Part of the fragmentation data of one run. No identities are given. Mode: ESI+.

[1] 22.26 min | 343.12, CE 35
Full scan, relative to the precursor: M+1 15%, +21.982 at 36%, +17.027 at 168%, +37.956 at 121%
324.9533 100
327.1865 81
335.0414 39
184.9338 26
156.9967 18
162.8959 15
306.7425 12
321.3322 10
202.9487 8
174.8949 8

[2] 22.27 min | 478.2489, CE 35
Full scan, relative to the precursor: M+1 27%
460.2637 100
359.1542 49
288.0111 6
270.0251 4
423.8842 4
341.1489 4
272.3139 3
331.3475 3
442.2253 2
355.6886 2

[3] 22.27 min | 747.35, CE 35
503.4468 100
730.4208 72
357.3806 53
614.7220 47
373.1378 46
632.4153 40
583.1917 39
470.4719 28
464.2897 25
245.1029 24

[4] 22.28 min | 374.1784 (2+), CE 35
503.3848 100
244.9929 70
365.4454 40
504.3907 27
390.2799 19
217.0397 17
356.3991 16
358.1223 11
262.1294 9
357.2426 5

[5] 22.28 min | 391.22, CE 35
214.9974 100
286.1775 81
148.9829 50
373.2441 48
187.1353 45
278.8240 39
177.0414 17
166.9341 14
342.3914 8
201.1297 7

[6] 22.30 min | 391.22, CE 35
214.9676 100
286.0719 73
373.2733 50
149.0230 41
187.1579 40
278.9461 31
166.9695 21
177.0468 13
381.9354 8
229.2660 6

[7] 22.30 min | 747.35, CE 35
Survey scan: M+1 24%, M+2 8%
632.4318 100
503.2584 69
730.3557 33
601.3751 30
729.5294 28
614.4145 23
517.2881 19
499.3029 19
372.0078 15
373.3530 14

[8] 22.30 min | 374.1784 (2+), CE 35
503.3558 100
245.0079 61
365.2398 29
504.3548 22
390.2558 21
365.9830 19
217.0259 14
356.8748 13
356.2680 9
358.1638 9

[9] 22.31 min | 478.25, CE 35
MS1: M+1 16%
460.2799 100
359.1029 42
288.1256 6
269.9943 5
341.0351 4
442.1866 4
423.9283 4
414.3727 3
290.1523 3
271.9591 2

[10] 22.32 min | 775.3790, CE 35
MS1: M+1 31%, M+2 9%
541.2780 100
542.3543 84
560.3325 81
559.2862 76
524.2186 24
561.2592 18
317.2621 17
531.9018 15
490.2644 15
758.5111 14

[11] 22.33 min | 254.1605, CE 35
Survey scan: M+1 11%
195.0864 100
194.0860 63
237.1192 48
220.1866 4
212.1904 4

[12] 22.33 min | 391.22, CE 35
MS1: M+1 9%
215.0591 100
286.1369 67
373.2686 53
187.1370 37
148.9832 26
278.8617 18
177.0683 13
167.0147 6
229.0634 5
201.1697 3

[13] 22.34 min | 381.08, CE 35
363.2324 100
365.6977 79
371.8260 65
353.0972 63
284.0680 53
212.9299 30
336.6726 29
290.6819 23
363.9576 17
367.1736 17

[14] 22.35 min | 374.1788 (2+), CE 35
503.3668 100
244.9859 57
365.2151 31
390.3161 25
504.3573 21
356.4683 20
365.9031 20
217.0794 19
262.1877 11
358.0846 11

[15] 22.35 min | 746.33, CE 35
516.2258 100
499.3723 43
728.3588 43
498.3084 22
388.2253 11
446.3842 10
454.3253 8
301.1822 7
481.2352 7
462.0323 7

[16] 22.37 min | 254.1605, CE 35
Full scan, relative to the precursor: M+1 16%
195.0692 100
194.0656 58
237.1586 53
212.1048 5
219.9928 3
209.1389 2
166.1773 1

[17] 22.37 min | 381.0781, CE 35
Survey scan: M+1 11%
372.3160 100
365.4084 64
303.2105 56
358.7989 46
202.8501 21
345.9898 21
335.0223 19
235.1216 18
362.2766 17
269.1263 16

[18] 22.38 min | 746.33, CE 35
516.3282 100
728.3038 49
499.3792 48
498.5389 35
446.2254 10
429.1839 9
729.4148 8
481.1495 7
482.2953 6
710.9766 5

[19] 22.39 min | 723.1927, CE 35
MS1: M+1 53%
614.9614 100
463.9131 47
421.0038 40
593.8798 35
658.6197 31
662.9105 28
632.9517 26
557.6442 21

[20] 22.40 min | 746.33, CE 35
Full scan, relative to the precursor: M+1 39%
516.2945 100
499.3797 47
728.3835 41
498.2925 29
481.4334 13
429.3083 10
388.1564 8
446.2274 7
729.3837 6
488.3263 4

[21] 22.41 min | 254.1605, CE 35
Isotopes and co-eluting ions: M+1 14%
195.0692 100
194.1231 68
237.1224 54
212.1976 5
220.1461 4
166.1331 1
208.9530 1

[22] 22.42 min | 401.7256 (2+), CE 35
559.4093 100
393.2625 100
504.3603 75
392.3432 54
299.2431 53
244.1564 25
345.7627 18
497.5758 17
379.9371 17
656.6895 15

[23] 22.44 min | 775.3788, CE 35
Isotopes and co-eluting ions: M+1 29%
559.3267 100
541.4185 73
561.4549 11
757.4825 6
523.2537 5
428.5099 5
513.3794 4
472.4097 4
452.2037 4
490.0953 4

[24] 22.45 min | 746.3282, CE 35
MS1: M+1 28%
517.2563 100
499.2889 55
500.3395 45
730.5120 42
729.3307 38
516.1516 31
728.3583 21
447.4439 16
596.2475 16
301.2663 15

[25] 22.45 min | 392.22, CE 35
287.1056 100
374.1661 87
216.0612 87
215.0253 75
286.3370 46
188.0587 34
187.1371 30
377.8274 18
176.9820 13
279.8756 10

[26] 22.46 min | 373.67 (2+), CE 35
365.0317 100
503.4028 47
318.1128 45
429.2646 44
245.1470 16
516.3267 12
301.2025 9
356.3673 9
217.0498 7
390.3847 6

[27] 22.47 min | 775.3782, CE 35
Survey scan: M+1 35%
541.3111 100
559.3950 91
523.3088 21
531.2538 14
561.3309 11
757.4124 8
739.3129 5
410.4177 5
402.9807 4
327.3691 3

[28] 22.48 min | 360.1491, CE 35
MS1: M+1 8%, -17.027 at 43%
342.9976 100
342.0762 28
213.2540 26
324.6615 18
306.7952 11
184.0145 11
340.9216 8
332.3512 5
305.7263 5
148.1185 4

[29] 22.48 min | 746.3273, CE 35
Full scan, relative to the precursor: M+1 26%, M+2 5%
517.3779 100
729.4943 51
516.2560 49
499.2263 43
500.3388 31
481.2022 14
728.4518 14
730.5421 13
614.4759 11
632.6937 9

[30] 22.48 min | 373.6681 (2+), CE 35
364.9558 100
318.2180 63
429.2987 57
503.4088 42
245.1038 22
516.3422 14
301.0388 13
356.2140 11
231.0835 11
390.3719 10

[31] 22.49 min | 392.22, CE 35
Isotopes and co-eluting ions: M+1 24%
374.1862 100
287.2078 79
216.1355 73
215.0529 47
187.0859 37
188.1014 27
383.7205 26
286.1044 23
158.9741 11
178.1009 11

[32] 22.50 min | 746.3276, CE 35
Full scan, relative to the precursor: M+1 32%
516.2534 100
517.2418 89
729.3632 81
499.4112 43
500.3138 39
498.4908 35
728.3820 34
481.3076 16
429.1631 14
730.4523 14

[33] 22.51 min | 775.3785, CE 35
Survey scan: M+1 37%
559.2850 100
541.3677 89
523.3087 18
561.2419 13
739.2088 11
531.3991 10
496.4424 7
513.2472 7
656.1785 6
757.7298 6

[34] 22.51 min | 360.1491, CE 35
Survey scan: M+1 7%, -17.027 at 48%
342.8651 100
324.8438 24
213.2362 9
318.0205 8
306.8209 8
311.2506 7
351.2840 5
319.0753 4
349.7409 4
185.2301 3

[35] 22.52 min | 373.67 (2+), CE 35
318.1535 100
429.2174 82
364.6866 56
365.3026 55
503.3607 28
516.2650 23
301.1532 18
356.4348 11
245.1099 11
231.1093 10

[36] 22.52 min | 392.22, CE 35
216.0999 100
287.1885 84
374.2607 71
214.9999 35
188.1136 30
286.3031 21
187.0802 19
383.8626 19
177.0024 12
335.3369 10

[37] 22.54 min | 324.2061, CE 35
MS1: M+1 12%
268.2146 100
212.1090 3
305.9779 2

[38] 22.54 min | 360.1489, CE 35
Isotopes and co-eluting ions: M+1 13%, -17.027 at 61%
343.1176 100
342.3903 64
350.7583 56
324.6701 52
348.2373 20
325.3321 17
271.9594 16
338.9377 13
185.0336 12
162.8918 11

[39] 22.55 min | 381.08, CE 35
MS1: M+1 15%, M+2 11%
372.1086 100
363.1825 97
362.4168 83
373.0124 65
292.7752 42
352.0907 41
335.0947 37
336.7269 37
355.0461 33
371.3531 24

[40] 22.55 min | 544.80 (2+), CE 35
452.0699 100
536.2331 86
487.4963 59
392.3388 51
783.6334 19
392.9645 19
527.3628 17
383.9058 16
443.3208 16
485.4995 12

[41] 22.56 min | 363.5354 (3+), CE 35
351.8399 100
485.4168 65
451.8587 44
392.4770 28
357.6884 28
442.8292 21
476.3227 9
420.6993 9
187.0749 8
345.5341 7

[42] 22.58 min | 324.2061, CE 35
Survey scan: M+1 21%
268.1630 100
212.1320 3
306.0509 1

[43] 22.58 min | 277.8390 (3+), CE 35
316.3627 100
272.0450 15
201.0703 12
173.0255 10
372.7992 2
235.1730 1
317.5839 1

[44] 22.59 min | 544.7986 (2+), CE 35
452.0110 100
536.2530 95
487.4207 80
392.3502 71
783.5765 20
514.0640 20
537.0886 16
902.6216 15
392.9937 12
527.7765 11

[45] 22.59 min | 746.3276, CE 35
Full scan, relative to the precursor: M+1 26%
518.3666 100
517.2556 81
730.4233 80
500.1786 72
499.2457 48
516.3020 46
729.3843 38
501.4607 30
731.3463 18
430.3849 13

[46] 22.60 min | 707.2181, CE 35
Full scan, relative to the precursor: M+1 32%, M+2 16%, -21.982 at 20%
365.2336 100
485.4822 13
506.2270 7
505.5680 6
698.5508 5
660.9171 4
319.2245 4
658.5817 2
688.7239 2

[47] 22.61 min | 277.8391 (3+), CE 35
316.3392 100
271.9544 13
201.0416 10
173.0480 9
372.9718 2
307.6743 1

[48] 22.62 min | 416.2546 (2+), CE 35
631.5284 100
407.6125 68
685.4542 38
614.4954 32
632.6274 28
173.0367 25
686.5065 22
398.6027 21
571.4683 14
408.4447 13

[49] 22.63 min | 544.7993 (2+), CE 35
392.3464 100
452.0571 87
536.2866 74
487.5072 58
783.5987 33
383.6445 28
513.9255 21
488.1143 20
527.2728 13
766.4764 12

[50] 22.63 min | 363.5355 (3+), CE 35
351.8626 100
451.9459 57
485.3132 38
392.2765 24
443.0511 24
357.7722 15
476.5097 14
485.9469 11
342.4272 7
186.9768 7

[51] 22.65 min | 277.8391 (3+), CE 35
316.3533 100
271.9805 16
200.9656 11
173.0445 10
372.8498 2
364.0568 1
266.3928 1
307.6378 1

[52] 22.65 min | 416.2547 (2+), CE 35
631.5084 100
407.6434 49
685.5235 36
614.5571 33
632.4849 29
173.0702 25
316.4415 18
398.4820 16
613.6326 14
703.5036 13

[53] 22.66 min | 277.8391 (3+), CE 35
316.3689 100
271.9625 16
200.9884 13
173.1249 10
372.9419 3
317.2989 2
202.0807 1

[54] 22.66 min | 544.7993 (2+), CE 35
451.9603 100
536.2003 87
487.3638 85
392.6599 41
485.4055 27
514.3140 17
783.6432 17
374.7872 14
536.8613 14
784.5463 12

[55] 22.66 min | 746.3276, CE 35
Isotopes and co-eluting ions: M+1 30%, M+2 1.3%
518.3872 100
517.2961 53
730.3012 46
501.2195 46
500.3439 45
499.1662 42
516.5850 26
481.3702 21
729.3224 19
429.1338 15

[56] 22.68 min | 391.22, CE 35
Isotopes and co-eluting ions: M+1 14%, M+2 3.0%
215.0535 100
286.1465 66
373.2450 46
187.1255 36
177.1206 12
381.4674 8
148.9177 8
229.0009 7
278.9530 6
166.9680 5

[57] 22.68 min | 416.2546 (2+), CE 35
631.5173 100
407.6016 60
685.5339 51
632.5150 29
173.1003 27
614.5924 25
398.5663 19
316.2906 17
686.6185 15
613.5958 13

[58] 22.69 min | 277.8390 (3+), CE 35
316.3889 100
271.9801 18
200.9534 12
173.0140 9
317.4149 3
372.8120 2
174.1344 1
202.0497 1

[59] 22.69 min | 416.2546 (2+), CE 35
631.4766 100
407.6499 67
685.5699 40
614.5778 38
632.5374 37
686.4729 28
173.0034 25
703.5897 22
571.4360 17
398.6449 17

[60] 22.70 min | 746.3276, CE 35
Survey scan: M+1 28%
518.4104 100
517.2775 69
730.4227 54
500.2713 53
499.2220 39
501.3799 30
729.4391 25
516.2438 22
498.3503 11
389.1590 10

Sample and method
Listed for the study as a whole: food metagenome, blank sample
Acquired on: LTQ-FT (Thermo Fisher Scientific)
This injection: organism: food metagenome; food: Yogurt
Dataset: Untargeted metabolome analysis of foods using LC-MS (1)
